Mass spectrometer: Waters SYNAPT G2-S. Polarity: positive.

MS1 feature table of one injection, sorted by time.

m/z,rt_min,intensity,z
188.176,0.39,5.5e2,-
347.173,0.39,3.2e2,-
843.666,0.45,8.6e2,-
760.574,0.45,4.0e2,-
733.561,0.45,2.9e2,-
787.613,0.53,9.1e2,-
614.185,0.53,6.1e2,-
824.763,0.53,5.3e2,-
815.615,0.53,4.8e2,-
693.174,0.53,4.4e2,-
338.689,0.53,3.5e2,-
348.158,0.53,3.1e2,-
495.601,0.53,2.9e2,-
831.677,0.59,1.8e3,-
465.344,0.59,8.6e2,-
790.640,0.59,5.7e2,-
719.520,0.59,5.3e2,-
731.540,0.59,4.0e2,-
260.763,0.59,3.7e2,-
209.173,0.65,2.1e3,-
375.210,0.65,7.8e2,-
815.663,0.65,6.1e2,-
322.214,0.65,6.1e2,-
439.194,0.65,6.1e2,-
280.189,0.65,3.3e2,-
801.621,0.73,5.9e2,-
748.544,0.73,5.0e2,-
669.621,0.73,4.2e2,-
539.159,0.73,4.1e2,-
843.690,0.79,1.2e3,-
819.662,0.79,4.7e2,-
431.392,0.79,3.5e2,-
649.426,0.79,3.0e2,-
237.234,0.87,7.7e2,-
696.647,0.87,6.0e2,-
847.698,0.87,5.3e2,-
551.496,0.87,4.7e2,-
178.124,0.87,4.1e2,-
839.619,0.87,4.1e2,-
781.158,0.93,1.0e3,-
814.640,0.93,7.8e2,-
723.504,0.93,6.5e2,-
811.593,0.93,5.2e2,-
284.295,0.93,3.9e2,-
734.527,0.93,3.7e2,-
290.208,0.93,3.7e2,-
751.564,0.93,3.4e2,-
731.137,1.01,1.2e3,-
842.678,1.01,7.9e2,-
230.153,1.01,5.4e2,-
840.638,1.01,5.3e2,-
837.225,1.01,5.1e2,-
410.186,1.01,4.9e2,-
761.590,1.01,3.4e2,-
498.239,1.01,3.4e2,-
803.652,1.07,1.1e3,-
509.361,1.07,5.9e2,-
357.071,1.07,4.6e2,-
158.154,1.07,3.9e2,-
356.071,1.13,1.0e3,-
780.140,1.13,8.9e2,-
294.207,1.13,8.7e2,-
818.674,1.13,6.9e2,-
837.604,1.13,5.2e2,-
487.514,1.13,4.4e2,-
311.293,1.13,4.2e2,-
489.319,1.36,9.0e3,-
133.065,1.36,7.1e3,-
118.066,1.36,3.7e3,-
177.113,1.42,6.9e3,-
303.232,1.42,6.7e3,-
283.175,1.42,6.4e3,-
311.237,1.42,5.9e3,-
267.210,1.42,4.6e3,-
131.086,1.42,2.6e3,-
161.133,1.42,2.3e3,-
437.305,1.50,8.9e3,-
421.311,1.50,8.1e3,-
165.049,1.50,7.5e3,-
443.314,1.50,6.8e3,-
455.316,1.50,6.2e3,-
383.295,1.50,6.0e3,-
187.148,1.50,4.6e3,-
201.164,1.50,3.9e3,-
185.133,1.50,3.7e3,-
128.063,1.50,3.2e3,-
171.117,1.50,2.8e3,-
439.322,1.56,7.9e3,1
425.305,1.56,6.6e3,-
457.330,1.56,6.3e3,-
453.300,1.56,5.9e3,-
429.299,1.63,6.5e3,-
383.330,1.77,6.7e3,-
446.326,1.86,8.9e3,-
460.284,1.86,6.7e3,-
297.221,1.86,3.9e3,-
215.180,1.92,8.4e3,-
427.320,1.92,6.7e3,-
177.128,2.01,6.5e3,-
494.293,2.01,3.2e3,-
481.316,2.07,9.0e3,-
316.158,2.07,8.8e3,-
175.112,2.07,8.4e3,-
189.128,2.07,8.2e3,-
481.157,2.07,8.0e3,-
175.149,2.07,7.9e3,-
213.127,2.07,6.6e3,-
215.143,2.07,5.9e3,-
480.580,2.07,5.5e3,-
191.143,2.07,4.8e3,-
269.190,2.07,4.3e3,-
149.133,2.07,3.9e3,-
252.185,2.07,3.0e3,-
290.141,2.07,2.7e3,-
206.048,2.07,2.7e3,-
144.092,2.07,2.5e3,-
278.200,2.07,2.4e3,-
167.086,2.13,9.1e3,-
302.142,2.13,8.6e3,-
251.180,2.13,8.5e3,-
291.211,2.13,8.4e3,-
481.246,2.13,7.6e3,-
207.117,2.13,6.1e3,-
481.338,2.13,4.8e3,-
189.070,2.13,4.6e3,-
480.239,2.13,4.4e3,-
267.174,2.13,4.4e3,-
163.112,2.13,4.2e3,-
205.101,2.13,3.6e3,-
219.117,2.13,3.3e3,-
481.065,2.13,3.2e3,-
192.093,2.13,3.1e3,-
481.219,2.13,2.7e3,-
247.148,2.13,2.5e3,-
201.128,2.13,2.5e3,-
202.078,2.13,2.5e3,-
163.055,2.13,2.4e3,-
233.133,2.13,2.4e3,-
434.236,2.13,2.2e3,-
209.067,2.13,2.2e3,-
190.077,2.13,2.2e3,-
161.097,2.13,1.8e3,-
108.012,2.13,1.8e3,-
253.159,2.22,8.5e3,-
498.260,2.22,7.5e3,-
663.452,2.22,4.6e3,1
261.164,2.22,4.4e3,-
275.180,2.22,4.2e3,-
392.189,2.22,3.5e3,-
293.190,2.22,3.4e3,-
225.128,2.22,2.8e3,-
203.085,2.22,2.3e3,-
396.220,2.22,2.2e3,-
646.372,2.28,7.3e3,-
554.223,2.28,5.1e3,-
734.564,2.28,2.2e3,-
298.097,2.37,9.2e3,-
136.040,2.37,9.0e3,-
564.359,2.37,8.5e3,-
673.339,2.37,8.0e3,-
629.315,2.37,7.1e3,-
541.263,2.37,6.5e3,-
476.306,2.37,6.3e3,-
232.083,2.37,5.4e3,-
497.236,2.37,5.1e3,-
409.183,2.37,4.3e3,-
828.551,2.37,4.2e3,-
381.315,2.37,3.8e3,-
559.352,2.37,3.8e3,-
822.565,2.37,2.2e3,-
772.581,2.37,2.0e3,-
612.307,2.43,5.1e3,-
585.287,2.43,4.8e3,-
399.325,2.43,4.4e3,-
572.436,2.43,4.2e3,-
453.209,2.43,4.2e3,-
616.462,2.43,3.5e3,-
528.409,2.43,3.4e3,-
836.606,2.43,2.9e3,-
333.220,2.43,2.7e3,-
660.489,2.43,2.7e3,-
788.607,2.43,2.5e3,-
249.135,2.43,2.3e3,-
486.357,2.43,2.2e3,-
504.312,2.43,1.8e3,-
828.515,2.51,9.1e3,-
512.268,2.51,6.3e3,-
468.347,2.51,4.2e3,-
612.183,2.51,3.4e3,-
761.220,2.51,3.4e3,-
122.072,2.51,3.3e3,-
355.070,2.51,3.1e3,-
284.114,2.51,3.0e3,-
554.318,2.51,2.8e3,-
644.374,2.51,2.3e3,-
560.261,2.57,8.1e3,-
522.282,2.57,6.8e3,1
632.271,2.57,5.6e3,-
139.098,2.57,5.6e3,-
577.354,2.57,5.3e3,-
596.300,2.57,4.4e3,-
835.238,2.57,2.6e3,-
536.164,2.57,2.4e3,-
481.140,2.57,2.3e3,-
631.347,2.57,2.0e3,-
558.252,2.64,8.5e3,-
448.342,2.64,3.7e3,-
555.314,2.64,3.6e3,-
428.372,2.64,3.2e3,-
411.325,2.64,2.5e3,-
393.315,2.64,2.1e3,-
426.356,2.72,6.7e3,-
595.212,2.72,4.7e3,-
340.268,2.72,4.4e3,-
558.356,2.72,2.6e3,-
802.535,2.72,1.6e3,-
448.251,2.78,6.2e3,-
500.222,2.78,6.2e3,-
424.342,2.78,4.9e3,-
703.574,2.78,4.9e3,-
463.143,2.78,4.8e3,-
400.341,2.78,4.8e3,-
554.352,2.78,4.3e3,-
555.298,2.78,3.8e3,-
812.607,2.78,3.1e3,-
414.303,2.78,2.1e3,-
398.325,2.87,3.6e3,-
382.295,2.87,3.0e3,-
755.539,2.87,2.9e3,-
731.539,2.87,2.7e3,-
412.233,2.87,2.7e3,-
462.624,2.87,2.5e3,-
462.792,2.87,2.2e3,-
463.050,2.93,4.6e3,3
520.233,2.93,3.9e3,-
370.294,2.93,2.8e3,-
144.092,2.93,2.7e3,-
765.524,2.93,2.6e3,-
464.107,2.93,2.6e3,-
464.015,2.93,2.2e3,-
650.391,2.93,2.2e3,-
463.019,3.02,9.1e3,-
462.226,3.02,7.8e3,2
463.098,3.02,6.9e3,-
462.460,3.02,6.6e3,2
463.186,3.02,5.6e3,-
340.158,3.02,5.1e3,-
462.684,3.02,4.8e3,-
356.188,3.02,4.7e3,-
283.242,3.02,3.4e3,-
463.587,3.02,3.0e3,-
462.744,3.02,2.8e3,-
462.177,3.02,2.7e3,-
250.168,3.02,2.5e3,-
199.112,3.02,2.5e3,-
164.062,3.02,2.4e3,-
260.095,3.02,2.4e3,-
370.203,3.02,2.0e3,-
202.078,3.02,1.9e3,-
126.047,3.02,1.7e3,-
255.174,3.08,9.2e3,-
408.220,3.08,8.9e3,1
170.108,3.08,8.6e3,-
154.077,3.08,8.4e3,-
192.081,3.08,8.3e3,-
463.326,3.08,8.2e3,-
265.195,3.08,7.9e3,-
462.862,3.08,7.4e3,3
556.342,3.08,7.4e3,1
207.117,3.08,7.2e3,-
168.094,3.08,7.0e3,-
185.096,3.08,6.5e3,-
281.190,3.08,6.5e3,-
281.226,3.08,6.3e3,-
279.211,3.08,6.1e3,-
196.124,3.08,6.0e3,-
182.107,3.08,5.7e3,-
328.158,3.08,5.4e3,-
248.096,3.08,5.0e3,-
406.204,3.08,4.9e3,-
176.062,3.08,4.7e3,-
191.086,3.08,4.6e3,-
192.094,3.08,4.2e3,-
274.111,3.08,4.1e3,-
163.055,3.08,3.9e3,-
208.124,3.08,3.8e3,-
127.055,3.08,3.2e3,-
187.112,3.08,3.2e3,-
262.111,3.08,3.2e3,-
177.069,3.08,3.2e3,-
283.206,3.08,3.2e3,-
242.199,3.08,3.1e3,-
462.898,3.08,3.1e3,-
264.183,3.08,3.0e3,-
150.047,3.08,2.9e3,-
222.080,3.08,2.8e3,-
462.813,3.08,2.6e3,-
151.055,3.08,2.5e3,-
396.258,3.08,2.4e3,-
206.109,3.08,2.3e3,-
463.774,3.08,2.3e3,3
233.133,3.08,2.0e3,-
462.948,3.14,5.0e3,-
522.299,3.14,4.5e3,-
462.835,3.14,4.1e3,-
462.805,3.14,3.2e3,-
617.381,3.14,2.8e3,-
394.204,3.14,2.3e3,-
252.184,3.14,2.3e3,-
130.076,3.14,2.0e3,-
552.400,3.23,7.0e3,1
519.288,3.23,6.8e3,-
538.309,3.23,5.2e3,-
137.046,3.23,4.6e3,-
462.590,3.23,3.3e3,-
463.085,3.23,2.7e3,-
464.181,3.23,2.0e3,-
330.173,3.23,1.6e3,-
411.289,3.29,9.0e3,1
550.386,3.29,8.3e3,-
538.385,3.29,7.6e3,-
116.060,3.29,1.7e3,-
741.467,3.29,1.7e3,-
548.368,3.37,7.9e3,-
616.344,3.37,1.8e3,-
481.247,3.43,5.5e3,-
480.429,3.43,4.9e3,-
462.206,3.43,3.5e3,-
396.220,3.43,2.7e3,-
392.189,3.43,2.5e3,-
149.133,3.43,2.4e3,-
480.549,3.43,2.1e3,-
315.145,3.43,2.0e3,-
481.180,3.43,1.9e3,-
325.253,3.52,8.2e3,1
327.268,3.52,5.5e3,-
508.339,3.52,5.5e3,-
651.352,3.52,5.2e3,-
463.144,3.52,4.2e3,-
462.978,3.52,3.3e3,-
125.000,3.52,3.1e3,-
480.580,3.52,2.5e3,-
481.141,3.52,2.4e3,-
206.048,3.52,2.3e3,-
275.180,3.52,2.1e3,-
510.390,3.52,2.0e3,-
504.261,3.52,1.6e3,-
307.242,3.58,6.8e3,-
508.374,3.58,6.4e3,-
498.259,3.58,6.2e3,-
378.174,3.58,5.5e3,-
467.271,3.58,4.6e3,-
476.311,3.58,4.2e3,-
427.224,3.58,4.2e3,-
497.376,3.58,3.8e3,-
261.164,3.58,2.5e3,-
456.168,3.58,2.3e3,-
492.241,3.58,2.1e3,-
574.219,3.64,8.6e3,-
534.228,3.64,6.6e3,1
466.289,3.64,5.6e3,-
462.756,3.64,3.5e3,-
372.261,3.64,1.9e3,-
462.647,3.64,1.7e3,-
534.295,3.73,5.8e3,-
191.049,3.73,4.1e3,-
351.232,3.73,2.1e3,-
468.308,3.79,6.3e3,-
476.282,3.79,4.9e3,-
508.281,3.79,4.2e3,-
550.222,3.79,3.5e3,-
409.310,3.79,2.5e3,-
369.242,3.79,1.6e3,-
464.312,3.87,7.4e3,-
462.303,3.87,6.8e3,-
522.272,3.87,5.7e3,1
467.265,3.87,4.6e3,-
394.149,3.87,3.1e3,-
323.237,3.87,2.8e3,-
599.502,3.87,2.3e3,-
687.200,3.87,2.1e3,-
623.502,3.87,2.1e3,-
579.237,3.87,2.0e3,-
536.165,3.87,1.9e3,-
540.241,3.94,3.4e3,-
666.383,4.02,7.9e3,1
478.294,4.02,5.4e3,1
414.304,4.02,2.5e3,-
555.316,4.02,2.4e3,-
633.407,4.02,2.3e3,-
533.325,4.02,2.2e3,-
596.332,4.02,1.8e3,-
580.304,4.08,8.9e3,1
436.282,4.08,5.4e3,-
114.067,4.08,5.0e3,-
462.990,4.08,2.6e3,-
462.590,4.14,3.4e3,3
603.366,4.23,7.9e3,1
462.933,4.23,5.7e3,1
462.460,4.23,5.3e3,2
